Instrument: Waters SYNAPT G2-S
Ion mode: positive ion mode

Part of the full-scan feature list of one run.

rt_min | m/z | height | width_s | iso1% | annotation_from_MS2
8.96 | 324.1489 | 2.7e4 | 16 | - |
8.96 | 180.9836 | 2.6e4 | 17 | - |
8.96 | 224.0620 | 1.9e4 | 21 | - |
8.96 | 208.0881 | 1.3e4 | 17 | - |
8.96 | 149.0146 | 1.3e4 | 17 | - |
8.96 | 165.0094 | 9.3e3 | 17 | - |
8.96 | 208.9784 | 8.8e3 | 21 | - |
9.05 | 186.1063 | 1.6e6 | 17 | 8 |
9.05 | 230.0962 | 7.2e5 | 17 | 9 | C9H16N3O2S+
9.05 | 457.1680 | 4.1e5 | 17 | 19 |
9.05 | 127.0330 | 2.7e5 | 17 | 5 |
9.05 | 495.1238 | 1.4e5 | 17 | 20 |
9.05 | 297.1443 | 7.7e4 | 14 | - | C14H21N2O5+
9.05 | 479.1497 | 6.5e4 | 17 | 23 |
9.05 | 184.0907 | 5.9e4 | 26 | - |
9.05 | 310.1157 | 3.3e4 | 17 | 15 |
9.05 | 185.0970 | 2.7e4 | 17 | - |
9.05 | 354.1051 | 1.2e4 | 17 | - |
9.05 | 229.0877 | 1.2e4 | 17 | - |
9.05 | 436.0500 | 1.2e4 | 17 | 26 |
9.05 | 413.1784 | 9.9e3 | 17 | - |
9.05 | 245.1083 | 7.9e3 | 30 | - |
9.05 | 392.0607 | 7.8e3 | 17 | - |
9.11 | 176.1285 | 6.9e4 | 14 | - |
9.11 | 245.1607 | 3.2e4 | 12 | - |
9.11 | 559.3182 | 1.0e4 | 14 | - |
9.19 | 160.0972 | 1.3e5 | 14 | 8 | C7H14NO3+
9.19 | 288.2025 | 2.6e4 | 22 | 17 |
9.19 | 100.0763 | 1.7e4 | 14 | - |
9.19 | 152.0378 | 1.3e4 | 17 | - |
9.19 | 241.1547 | 1.1e4 | 68 | 14 |
9.19 | 144.0658 | 8.4e3 | 30 | - |
9.25 | 758.2194 | 1.2e4 | 37 | 72 |
9.25 | 832.2385 | 9.8e3 | 30 | 74 |
9.25 | 210.0431 | 9.4e3 | 26 | - |
9.34 | 270.0640 | 3.7e5 | 12 | 8 | C8H16NO7S+
9.34 | 417.2451 | 2.1e5 | 16 | - | C17H33N6O6+
9.34 | 252.0537 | 1.9e5 | 16 | 8 |
9.34 | 143.0820 | 7.1e4 | 16 | - |
9.34 | 326.0304 | 5.5e4 | 12 | 11 |
